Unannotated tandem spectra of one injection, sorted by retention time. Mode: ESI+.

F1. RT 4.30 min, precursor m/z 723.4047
Peak m/z	abundance
57.0440	12
59.0635	85
115.1122	12
159.1378	8
173.1537	34
175.1294	13
175.1573	11
219.1736	8
231.1967	35
232.1893	12
291.2216	19
292.2211	8
413.2672	10
600.4223	12
635.2205	16
641.2659	12
663.2108	21
665.3387	16
679.1432	25
679.3016	21
682.1942	16
682.2308	27
706.3763	47
706.4702	8
706.4871	13
714.5291	19
714.5528	13
723.4025	1000

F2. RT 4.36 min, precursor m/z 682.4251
Peak m/z	abundance
88.1130	36
119.0852	190
133.0647	167
235.1465	51
237.1647	158
279.1266	69
307.1169	128
395.1946	52
411.1852	142
413.1924	40
429.1947	56
441.1822	72
441.2012	36
531.2685	306
545.2528	98
641.2758	398
665.3496	1000
682.4209	437

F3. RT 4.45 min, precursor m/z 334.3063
Peak m/z	abundance
88.1135	17
99.0796	21
127.1106	16
145.0853	51
167.9921	15
173.1183	45
201.1480	87
207.1389	20
225.0590	32
229.1346	30
229.1773	17
232.9241	30
256.9589	105
274.9343	19
274.9737	28
274.9916	14
283.0570	19
293.1462	15
293.2030	20
299.1110	15
299.1326	22
299.1875	99
299.2231	126
299.2648	30
315.9928	15
317.1399	30
317.1887	30
334.3080	1000

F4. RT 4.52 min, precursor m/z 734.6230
Peak m/z	abundance
59.0621	61
173.0403	44
285.1682	105
396.2929	51
396.3949	150
397.2939	1000
397.3983	158
415.3037	311
734.6285	605

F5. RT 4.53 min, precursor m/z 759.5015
Peak m/z	abundance
149.0287	30
177.1285	95
219.1741	738
281.0454	41
338.9712	36
413.2673	145
414.2751	83
421.2321	60
422.2357	121
422.3212	34
574.2621	23
635.2321	247
742.4571	53
759.5029	1000

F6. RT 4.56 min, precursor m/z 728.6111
Peak m/z	abundance
113.1332	33
149.0232	304
167.0347	95
261.1488	45
279.1591	124
391.2846	1000

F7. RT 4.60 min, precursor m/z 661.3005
Peak m/z	abundance
59.0629	87
349.8463	281
382.2287	73
414.9956	230
420.9583	154
422.9666	116
432.8871	312
432.9320	156
451.2434	319
476.8740	164
496.8722	167
496.8926	251
496.9886	335
513.0255	85
537.1828	87
538.9244	87
538.9490	349
539.2374	174
554.9172	354
557.2153	89
598.9419	644
643.2800	1000
643.3192	95

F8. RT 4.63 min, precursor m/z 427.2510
Peak m/z	abundance
164.9859	51
178.9926	16
179.0054	74
180.9795	46
192.9765	25
194.9970	197
196.9718	51
197.0114	51
210.9887	47
213.0293	12
247.0608	117
252.9390	13
262.9724	39
263.0591	53
295.0828	7
323.0257	7
329.1467	22
427.2527	1000

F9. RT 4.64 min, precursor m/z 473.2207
Peak m/z	abundance
147.0208	120
147.1176	43
165.0314	52
210.9918	33
229.0039	42
305.0353	56
361.0967	98
361.1935	44
417.1600	1000
473.2220	421

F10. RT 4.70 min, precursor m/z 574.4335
Peak m/z	abundance
102.1287	389
271.2068	24
356.2882	48
357.2841	24
384.3176	74
385.2631	49
385.3222	106
399.2704	47
413.2895	197
413.3562	66
427.3012	59
441.3116	38
441.3323	60
454.2944	61
455.3326	319
501.2744	306
557.3344	701
574.4388	1000

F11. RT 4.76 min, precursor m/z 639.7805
Peak m/z	abundance
223.0525	100
224.0560	55
271.2060	46
272.2102	63
279.1155	88
280.1190	72
335.1780	74
336.1815	96
398.0643	30
453.1235	100
454.1267	160
509.1855	231
510.1887	559
565.2478	84
566.2512	460
621.3102	41
622.3120	1000

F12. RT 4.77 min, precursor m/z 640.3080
Peak m/z	abundance
223.0526	32
280.1187	33
336.1811	40
454.1258	57
455.1292	63
509.1845	33
510.1887	175
511.1915	265
566.2523	84
567.2550	246
622.3143	118
623.3159	1000

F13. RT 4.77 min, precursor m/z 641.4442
Peak m/z	abundance
455.1278	34
456.1326	31
511.1911	121
512.1948	175
567.2537	51
568.2550	140
623.3157	56
624.3188	1000

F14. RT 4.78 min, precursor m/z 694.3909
Peak m/z	abundance
74.0988	152
509.1899	37
565.2482	57
577.6542	12
579.5316	314
621.2980	164
694.3973	1000

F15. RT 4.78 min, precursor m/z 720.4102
Peak m/z	abundance
55.0625	10
83.0872	10
100.1137	95
385.1035	8
386.1096	8
449.1437	12
472.0960	6
621.3085	58
660.2507	7
717.9738	33
720.4160	1000

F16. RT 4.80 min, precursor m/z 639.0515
Peak m/z	abundance
223.0521	97
271.2061	51
279.1145	83
335.1775	82
397.0609	30
453.1234	139
454.1269	32
509.1854	434
510.1889	130
565.2473	271
566.2491	109
621.3100	1000
622.3149	452

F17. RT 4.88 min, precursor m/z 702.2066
Peak m/z	abundance
149.0456	19
207.0327	28
223.0632	136
225.0422	18
266.9985	92
268.9766	20
281.0513	166
285.0106	24
297.0823	90
299.0624	44
315.0930	39
324.9871	20
341.0192	268
355.0701	587
359.0316	48
371.1015	580
429.0886	434
445.1194	431
503.1091	28
519.1350	36
643.2903	313
644.2940	191
667.1788	113
685.1991	46
702.2117	1000

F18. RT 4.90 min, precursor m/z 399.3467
Peak m/z	abundance
59.0620	36
101.0961	31
143.0096	39
199.0730	244
256.9654	376
274.9671	38
274.9789	56
299.1621	366
327.2886	880
332.9402	45
338.9684	1000
356.9792	149
381.3112	139
381.3832	45
382.2137	54
382.3138	36
382.3781	118
382.3943	60

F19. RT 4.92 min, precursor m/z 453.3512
Peak m/z	abundance
102.1285	8
239.1445	11
240.1479	16
242.9457	5
261.9903	6
295.2150	7
333.1591	9
349.2663	6
367.2821	102
381.1862	5
393.0318	5
411.1802	5
421.3294	147
435.3360	11
436.3007	22
453.3563	1000

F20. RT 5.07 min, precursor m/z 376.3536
Peak m/z	abundance
57.0725	26
98.9807	17
123.0785	6
141.0879	27
201.1470	48
215.1293	17
243.1523	36
256.9636	149
257.9714	18
274.9752	65
275.9756	9
341.2310	137
341.2603	11
341.3006	139
359.3096	49
376.3539	1000

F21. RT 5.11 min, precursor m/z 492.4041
Peak m/z	abundance
60.0839	37
102.1281	1000
251.0469	84
307.1087	78
363.1672	238
419.2276	40
475.2985	218
492.4038	248

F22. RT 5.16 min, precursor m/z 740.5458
Peak m/z	abundance
88.1130	169
349.3264	39
350.3451	102
382.3142	15
583.1037	24
723.5031	20
740.5436	1000

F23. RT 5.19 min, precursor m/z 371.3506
Peak m/z	abundance
59.0618	883
69.0689	53
88.1100	120
101.0630	64
129.0549	441
147.0596	194
166.9541	289
204.9706	137
241.1860	198
259.1888	206
268.9709	262
352.3613	60
353.3362	1000
354.3444	301

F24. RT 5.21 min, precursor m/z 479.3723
Peak m/z	abundance
88.1126	881
89.1165	215
367.2821	150
413.2676	42
479.3784	1000

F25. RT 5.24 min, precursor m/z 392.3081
Peak m/z	abundance
71.0872	32
149.0233	1000
150.0267	499
167.0336	126
168.0377	73
279.1614	33
280.1619	82

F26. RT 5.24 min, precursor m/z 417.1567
Peak m/z	abundance
57.0717	15
119.0834	21
147.1159	116
165.0323	37
190.9529	53
234.8873	103
256.9670	46
271.2023	47
279.1133	80
289.9917	16
305.0362	84
312.9388	51
316.9563	17
335.1157	35
335.1829	35
354.9047	18
361.0915	82
373.0432	56
417.1558	1000

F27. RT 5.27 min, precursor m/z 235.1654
Peak m/z	abundance
57.0731	389
57.0888	115
98.9767	113
158.0153	286
166.9557	294
178.0880	101
179.1048	1000
217.0692	223
218.1091	112

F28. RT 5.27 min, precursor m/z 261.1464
Peak m/z	abundance
98.9761	1000
98.9991	73
99.9779	380
140.0007	87
141.0037	239
158.9955	309
159.0326	62
159.0540	62
159.9949	170
160.0072	124
160.0406	91
177.0423	98
201.0600	35

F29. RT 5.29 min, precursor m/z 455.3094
Peak m/z	abundance
413.2599	133
414.2693	1000
455.3102	211

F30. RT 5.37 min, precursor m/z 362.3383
Peak m/z	abundance
57.0729	29
127.1122	55
201.1484	334
327.2534	543
345.2659	30
362.3391	1000

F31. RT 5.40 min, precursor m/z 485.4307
Peak m/z	abundance
59.0625	1000
134.1451	119

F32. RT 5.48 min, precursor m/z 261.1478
Peak m/z	abundance
97.9959	58
98.9753	1000
99.9798	298
138.9717	92
139.9981	300
141.0056	162
158.9968	218
159.0326	369
160.0014	157
160.0387	74
177.0040	182
178.0106	78
200.0204	83
220.0589	116

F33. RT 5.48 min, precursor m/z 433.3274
Peak m/z	abundance
88.1099	20
108.0866	89
119.0844	106
120.0912	47
149.0236	118
256.9588	69
345.0601	160
416.2098	482
416.2431	263
433.3274	1000

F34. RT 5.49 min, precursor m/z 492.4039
Peak m/z	abundance
60.0855	45
102.1286	1000
307.1240	66
363.1737	250
419.2367	244
475.2913	172
475.3091	67
492.4056	331

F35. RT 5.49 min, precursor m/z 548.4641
Peak m/z	abundance
60.0844	123
102.1279	1000
119.0845	69
317.1018	113
489.2477	141
531.2753	244
531.4133	439
548.4587	804

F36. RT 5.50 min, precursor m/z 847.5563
Peak m/z	abundance
88.1112	27
163.1172	15
205.1672	26
219.1750	136
227.1115	12
334.1737	31
394.1897	15
450.2070	12
528.2640	9
552.3022	9
552.3414	173
552.3685	33
574.2657	18
577.7147	14
612.3544	29
612.3722	9
630.3001	24
718.3992	27
718.4099	22
770.5071	261
770.5566	18
774.4399	16
774.4890	43
798.5018	11
830.4963	28
830.5267	208
830.5663	17
847.5593	1000

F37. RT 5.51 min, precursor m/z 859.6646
Peak m/z	abundance
184.0735	103
413.2642	298
469.3270	283
859.6602	1000

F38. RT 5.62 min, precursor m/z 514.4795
Peak m/z	abundance
88.1136	1000
215.1274	32
226.2035	49
327.2427	59
353.2740	96
355.2615	62
355.2947	41
391.2782	86
514.4819	759

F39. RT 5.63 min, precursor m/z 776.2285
Peak m/z	abundance
221.0822	23
223.0603	44
267.0011	82
281.0545	120
297.0806	49
297.0970	16
299.0557	30
341.0196	130
355.0690	422
371.1006	451
389.1051	23
415.0349	44
429.0872	182
445.1208	249
503.1025	206
519.1510	46
626.7635	15
741.2000	135
776.2289	1000

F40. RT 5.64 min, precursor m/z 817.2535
Peak m/z	abundance
59.0616	91
179.1059	88
179.1198	31
219.1744	306
308.1155	54
391.3020	46
470.2281	118
632.3463	162
800.5242	124
817.2595	1000

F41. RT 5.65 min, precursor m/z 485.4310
Peak m/z	abundance
59.0635	837
485.4336	1000

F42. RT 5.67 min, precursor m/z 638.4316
Peak m/z	abundance
88.1125	221
223.0525	25
271.2038	23
279.1098	29
335.1779	24
453.1237	31
509.1842	173
565.2477	148
621.3092	744
638.4304	1000

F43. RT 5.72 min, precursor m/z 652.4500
Peak m/z	abundance
102.1281	106
429.1865	49
635.3594	1000
652.4423	394

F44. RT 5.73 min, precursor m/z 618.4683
Peak m/z	abundance
88.1133	862
228.2720	111
279.1619	82
562.3967	310
618.4655	1000

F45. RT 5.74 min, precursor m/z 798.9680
Peak m/z	abundance
113.1323	36
149.0236	259
167.0347	65
261.1534	50
279.1615	103
391.2843	1000
408.3102	50

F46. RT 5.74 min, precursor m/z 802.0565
Peak m/z	abundance
203.1434	49
219.1747	1000
784.5250	140

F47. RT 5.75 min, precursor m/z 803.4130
Peak m/z	abundance
219.1752	1000
220.1781	722
221.1813	173
730.4676	35
785.5261	31
786.5303	253

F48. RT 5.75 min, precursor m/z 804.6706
Peak m/z	abundance
219.1750	915
220.1785	1000
221.1811	399
222.1846	77
413.2672	39
414.2685	34
731.4779	47
787.5340	374

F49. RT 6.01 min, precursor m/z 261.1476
Peak m/z	abundance
97.9947	61
98.9766	1000
99.9804	198
116.9837	66
140.0039	217
141.0019	109
158.9944	187
159.0328	226
159.9720	52
159.9990	219
160.0122	77
160.0308	232
177.0133	190
178.0141	82
180.9785	55
200.0512	87
201.0254	87
220.0603	30

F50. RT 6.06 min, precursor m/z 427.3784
Peak m/z	abundance
59.0679	127
104.9930	251
121.1049	58
139.1113	109
149.0989	97
185.1184	1000
203.1289	151
262.9765	590
263.0141	97
275.0080	132
280.9767	399
296.9365	183
296.9900	91
315.2612	94
322.9823	143
323.0147	381
339.0425	244
339.0568	98
341.0321	196
344.9858	701
392.2852	210
392.4007	210
410.3759	161
410.4031	215
427.3835	808

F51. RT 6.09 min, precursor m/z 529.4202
Peak m/z	abundance
59.0621	1000
139.1241	64
381.0013	35
529.4182	153

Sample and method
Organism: Homo sapiens
Study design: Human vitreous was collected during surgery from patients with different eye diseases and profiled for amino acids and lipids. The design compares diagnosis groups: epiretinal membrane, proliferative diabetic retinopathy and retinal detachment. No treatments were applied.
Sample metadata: clinical group: proliferative diabetic retinopathy; material: vitreous body; method: positive mode
Data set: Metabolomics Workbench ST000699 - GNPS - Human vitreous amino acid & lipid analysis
